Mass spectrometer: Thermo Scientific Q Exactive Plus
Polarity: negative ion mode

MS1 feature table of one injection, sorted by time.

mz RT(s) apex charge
529.2840 610 1.1e5 1
281.0884 610 2.8e5 -
341.1971 610 1.3e5 1
478.3176 611 4.3e5 1
491.2864 611 2.0e5 -
225.1135 611 1.5e5 1
913.5187 611 8.8e4 1
411.2391 612 3.4e5 1
385.1872 612 9.9e4 1
418.2272 612 1.9e5 1
509.2696 612 1.7e5 1
333.2075 613 8.6e4 1
959.5084 613 3.7e5 1
497.3125 613 1.6e5 -
493.3174 614 1.5e5 1
565.2843 615 1.9e5 1
513.3439 615 1.3e5 1
381.2285 615 4.5e5 1
427.1798 615 2.1e5 1
373.1871 615 1.6e5 1
501.2103 616 1.4e5 1
190.9287 617 3.7e5 -
464.3020 617 5.1e5 1
511.3280 617 2.1e5 1
273.0772 617 1.2e5 1
467.2651 618 3.3e5 1
769.3681 618 9.9e4 1
720.3030 618 9.0e4 2
146.9660 618 5.6e5 -
631.2776 618 1.0e5 1
421.2598 619 3.9e5 1
163.0402 619 3.1e5 1
1003.5361 619 2.9e5 1
485.1854 619 1.0e5 1
478.3176 621 9.2e4 1
633.2933 621 1.6e5 1
389.2548 622 1.4e5 1
178.9780 622 9.4e4 -
367.2128 623 1.2e5 1
272.1295 624 3.0e5 1
1047.5640 624 2.8e5 1
768.4163 624 8.2e4 1
381.2284 625 2.4e5 1
251.1291 626 4.2e5 1
283.1552 626 8.6e4 1
225.1134 626 1.1e6 1
497.3122 627 2.5e5 1
343.2127 628 2.5e5 1
1091.5710 628 2.4e5 1
373.0930 628 8.5e4 1
89.0245 629 1.1e6 -
146.9660 629 5.6e5 -
607.3140 630 3.6e5 1
312.1932 631 1.1e5 1
534.3076 631 3.6e5 1
430.2271 631 9.3e4 -
421.2598 632 1.1e5 1
413.2006 633 2.2e5 1
116.9286 633 5.2e5 -
227.1291 633 2.1e5 1
1135.5980 633 1.9e5 1
529.3385 633 1.2e5 1
453.2871 633 1.0e5 1
146.9660 634 7.9e5 -
639.2764 634 1.9e5 2
337.0754 634 1.2e5 1
415.2163 635 1.6e5 1
573.2553 635 2.9e5 2
349.2022 635 1.1e5 1
513.2896 635 1.0e5 1
715.3909 635 1.0e5 1
811.5601 636 1.1e6 1
146.9660 636 9.1e5 -
116.9286 636 6.3e5 -
473.2522 636 3.7e5 1
833.5428 636 2.2e5 1
551.1953 636 1.6e5 1
490.2810 636 1.5e5 -
490.2430 636 1.1e5 1
596.1925 636 9.7e4 1
1047.5638 636 8.7e4 1
485.2216 637 5.8e5 1
397.1691 637 8.6e4 1
1179.6251 637 1.5e5 1
271.1554 637 1.3e5 1
506.3125 638 1.7e5 1
531.3000 639 2.0e5 1
379.2127 640 7.9e5 1
345.2283 640 2.2e5 1
570.3436 640 1.8e5 1
393.2647 640 9.8e4 1
485.1852 641 2.9e5 1
269.0458 641 1.1e5 1
430.2269 642 1.6e5 1
387.2027 642 2.7e5 1
529.2842 642 1.6e5 1
482.2299 642 8.3e4 1
705.2975 643 8.9e4 2
513.3436 643 3.4e5 1
357.0866 644 1.1e5 1
393.1956 644 1.6e5 1
387.2391 644 1.3e5 1
469.2268 645 1.1e6 1
573.2556 645 2.4e5 2
462.2865 645 2.0e5 1
453.2867 645 1.7e5 1
607.3141 646 5.2e5 1
511.3281 646 2.2e5 1
507.2344 646 9.3e4 2
469.2808 648 1.1e6 1
423.2753 648 3.4e5 1
146.9388 648 2.2e5 -
499.3282 648 2.1e5 1
483.3330 648 1.7e5 1
476.3020 648 1.3e5 1
115.9207 648 1.1e5 -
367.1585 649 7.7e5 1
223.1013 649 1.4e5 1
411.1848 650 5.5e5 1
430.2271 650 1.7e5 1
225.1135 650 8.4e4 -
415.1435 650 1.5e5 1
403.2489 651 3.3e5 1
493.2242 651 4.7e5 1
467.2112 651 2.7e5 1
214.8802 651 2.0e5 -
556.2196 651 1.7e5 1
187.8612 652 2.3e5 -
327.2178 652 1.4e5 -
571.1673 652 9.5e4 1
241.8992 652 9.4e4 -
285.0406 652 8.2e4 -
385.2056 652 2.6e5 1
499.3279 652 2.4e5 1
487.2372 652 2.2e5 1
379.2127 652 1.7e5 1
285.1709 653 1.4e5 1
399.1847 653 8.7e4 1
248.0977 654 8.1e5 1
311.0934 654 2.0e5 1
89.0244 654 1.1e6 -
146.9660 654 6.3e5 -
115.0400 654 3.7e5 1
177.0922 654 1.5e5 1
521.3236 654 1.4e5 1
129.9758 654 9.2e4 -
361.1271 655 9.5e4 1
487.2848 655 1.3e5 1
415.2161 655 3.7e5 1
481.3170 655 2.3e5 1
101.9809 655 1.9e5 -
527.2685 655 1.3e5 1
405.2646 655 8.7e4 1
453.2858 657 6.3e5 1
423.2753 657 3.5e5 1
315.1353 657 1.1e5 -
282.1348 658 5.1e5 1
587.2875 658 3.9e5 1
367.2104 658 3.5e5 1
511.2854 658 3.2e5 1
408.2240 658 2.2e5 -
535.3396 658 1.3e5 -
401.0879 659 1.2e5 1
485.2216 659 1.2e5 1
511.3277 659 2.9e5 1
517.2842 659 8.6e4 1
373.1690 660 1.9e5 1
513.3441 660 9.3e4 1
249.1110 661 1.5e5 1
391.2491 661 4.9e5 1
697.3627 661 3.2e5 1
515.2685 661 1.6e5 1
553.3207 661 1.6e5 1
467.2111 662 1.6e5 1
399.1847 663 1.0e5 1
603.1987 663 9.5e4 1
411.1848 663 1.1e5 1
297.1134 663 1.0e5 1
283.1189 664 7.1e5 1
423.2754 664 5.8e5 1
403.2702 664 5.7e5 1
483.3330 664 1.8e5 1
469.2805 665 9.8e5 -
430.2270 665 2.4e5 -
315.1354 665 1.4e5 -
587.2876 665 7.1e5 1
242.1763 665 4.4e5 1
387.2391 665 4.2e5 1
831.5861 665 2.3e5 1
479.3011 665 9.3e4 -
466.2652 666 2.0e5 1
553.3384 666 1.6e5 -
877.5644 666 1.4e5 1
995.6130 666 1.2e5 -
116.9285 667 1.2e6 -
468.2601 667 1.1e6 1
90.8440 667 6.9e5 -
385.1328 667 6.8e5 1
90.3971 667 5.2e5 -
868.5293 667 3.9e5 1
84.0090 667 3.7e5 -
97.4389 667 3.6e5 -
507.2052 667 3.4e5 1
113.3227 667 3.1e5 -
497.3121 667 2.8e5 1
851.5949 667 2.6e5 1
101.8213 667 2.5e5 -
836.5858 667 2.5e5 -
505.2577 667 2.4e5 -
521.2732 667 2.3e5 -
525.2164 667 2.2e5 1
878.6136 667 2.0e5 -
579.3290 667 1.9e5 -
84.0076 667 1.9e5 -
453.6024 667 1.9e5 -
531.2995 667 1.5e5 -
93.0635 667 1.4e5 -
407.5494 667 1.4e5 -
959.6295 667 1.3e5 -
337.1656 667 1.1e5 -
191.0349 667 1.1e5 -
427.2334 667 1.0e5 -
399.2023 667 1.0e5 -
407.0157 667 8.3e4 -
445.1140 668 8.9e5 1
490.2808 668 4.3e5 1
811.5586 668 3.4e5 -
835.5581 668 3.2e5 -
369.2284 668 2.9e5 1
441.2413 668 2.4e5 -
97.4400 668 2.1e5 -
413.2005 668 2.0e5 -
462.2035 668 1.5e5 -
452.9763 668 1.3e5 -
415.2165 668 1.2e5 -
345.0615 668 1.0e5 -
96.9599 668 1.0e5 -
879.5798 668 9.8e4 -
391.1798 668 9.4e4 -
385.2232 668 9.1e4 -
89.0244 669 1.1e6 -
492.2584 669 7.8e5 1
552.2029 669 2.5e5 -
553.2091 669 1.7e5 1
565.2838 669 1.6e5 -
465.2380 669 9.4e4 -
146.9659 669 8.0e5 -
514.2770 669 1.5e5 1
741.3073 669 1.3e5 2
543.2552 670 9.8e4 1
331.2490 670 2.7e5 1
476.3011 670 2.5e5 1
375.1847 671 5.4e5 1
513.2891 671 1.9e5 -
540.3365 671 1.5e5 1
535.1456 671 4.7e5 1
529.2841 672 2.2e5 1
423.2752 673 4.1e5 1
499.3277 673 2.4e5 1
895.5761 673 1.5e5 1
645.2926 673 4.5e5 1
555.2254 673 1.4e5 1
198.9364 673 9.2e4 -
351.1814 674 8.4e4 1
207.9312 674 2.9e5 -
373.1293 674 9.0e4 1
397.2053 674 9.8e5 1
513.3432 674 8.7e5 1
466.1982 674 1.3e5 -
643.2773 675 2.6e5 1
538.3215 675 1.7e5 1
476.3018 675 1.1e5 1
481.3170 676 2.8e5 1
379.0435 676 2.3e5 -
495.3326 676 1.3e5 -
463.3068 676 1.2e5 -
490.2635 676 9.0e4 1
467.2648 677 1.3e5 -
504.3327 677 9.1e4 -
811.5600 678 9.7e5 1
146.9659 678 9.1e5 -
473.2519 678 7.5e5 1
490.2807 678 4.0e5 1
468.2593 678 2.8e5 1
441.2408 678 2.3e5 1
490.2434 678 1.3e5 -
550.1869 678 1.2e5 -
551.1940 678 9.2e4 -
512.2624 678 8.4e4 1
505.1896 678 8.3e4 -
522.3072 679 6.6e5 1
465.3212 679 9.3e4 1
495.2963 679 6.4e5 1
392.2291 679 2.1e5 -
423.2752 679 2.1e5 1
469.2805 679 1.5e5 -
449.2903 679 1.2e5 1
397.2214 679 1.1e5 -
466.1984 679 1.0e5 -
631.1931 679 9.3e4 1
342.0982 679 8.7e4 -
633.2088 680 1.3e5 1
392.2085 680 1.1e5 1
475.2679 680 2.1e5 1
621.2932 680 1.2e5 1
116.9285 681 7.3e5 -
486.0654 681 3.4e5 1
497.3485 681 2.5e5 -
501.0128 681 1.7e5 1
492.2965 681 1.4e5 1
470.2749 681 1.3e5 -
508.0861 681 1.3e5 1
809.3987 681 1.2e5 1
825.1890 681 9.5e4 -
469.0751 681 6.2e5 1
464.0833 681 4.1e5 1
121.0293 681 2.3e5 1
660.2815 681 1.9e5 2
803.2061 681 1.3e5 -
486.1037 681 8.8e4 -
449.2544 682 3.2e5 1
361.1692 682 1.1e5 -
499.3277 682 5.3e5 1
565.2839 682 1.4e5 1
485.2211 682 8.4e4 1
487.1974 682 8.4e4 1
594.2603 683 1.4e5 2
281.1759 683 8.9e4 -
421.1302 684 2.8e5 1
443.2110 684 2.4e5 -
520.3280 684 3.0e5 1
513.3432 684 2.8e5 1
605.2980 685 1.0e6 1
146.9659 685 7.9e5 -
469.2805 685 6.5e5 1
301.2021 685 5.9e5 1
481.3170 685 3.5e5 1
423.2752 685 3.0e5 1
527.3229 685 1.1e5 -
530.1303 686 4.5e5 1
483.3331 686 3.9e5 1
481.0909 686 3.6e5 1
915.4009 686 2.1e5 -
397.1667 686 1.9e5 1
549.2889 686 1.9e5 1
568.3286 686 1.7e5 -
590.0358 686 1.1e5 -
569.3330 686 1.1e5 -
445.1140 687 8.9e5 1
726.3025 687 3.3e5 2
498.3521 687 9.5e4 -
264.0925 687 9.0e4 -
508.3278 687 1.1e6 1
304.1589 687 1.8e5 1
239.0926 687 1.7e5 -
553.3203 687 9.2e4 1
471.2423 688 4.4e5 1
251.1266 688 4.1e5 1
367.2127 688 1.2e5 1
314.1611 688 9.4e4 -
339.1814 688 9.2e4 1
329.0695 688 8.7e4 -
146.9660 688 8.1e5 -
566.3156 688 1.9e5 1
463.3065 688 8.5e4 -
467.2650 689 2.9e5 1
421.2596 690 1.3e5 1
513.2890 690 2.5e5 -
483.2058 690 2.0e5 1
569.3332 690 1.5e5 1
343.2127 691 1.8e5 1
552.1361 691 1.1e5 1
489.1404 692 4.3e5 1
349.2022 692 3.3e5 1
440.2760 692 1.4e5 -
415.0672 692 8.6e4 -
415.2160 692 8.3e4 -
464.3016 692 6.1e5 -
513.3434 692 4.9e5 1
301.1559 692 4.0e5 1
423.2869 692 3.6e5 1
403.2490 692 2.1e5 1
497.3123 692 1.8e5 1
449.2546 692 1.8e5 1
498.2899 692 1.6e5 1
325.2022 692 1.0e5 1
425.2006 693 4.9e5 1
621.2945 693 1.1e5 -
298.1450 693 1.0e5 -
448.3069 694 3.3e5 1
478.3172 694 2.0e5 -
195.8109 694 9.1e4 -
537.2139 694 1.3e5 1
197.8080 694 1.2e5 -
631.1934 694 9.8e4 1
539.3048 694 8.8e4 1
459.0934 695 4.4e5 1
533.1666 695 4.0e5 1
324.2181 695 2.4e5 1
452.3018 695 1.9e5 1
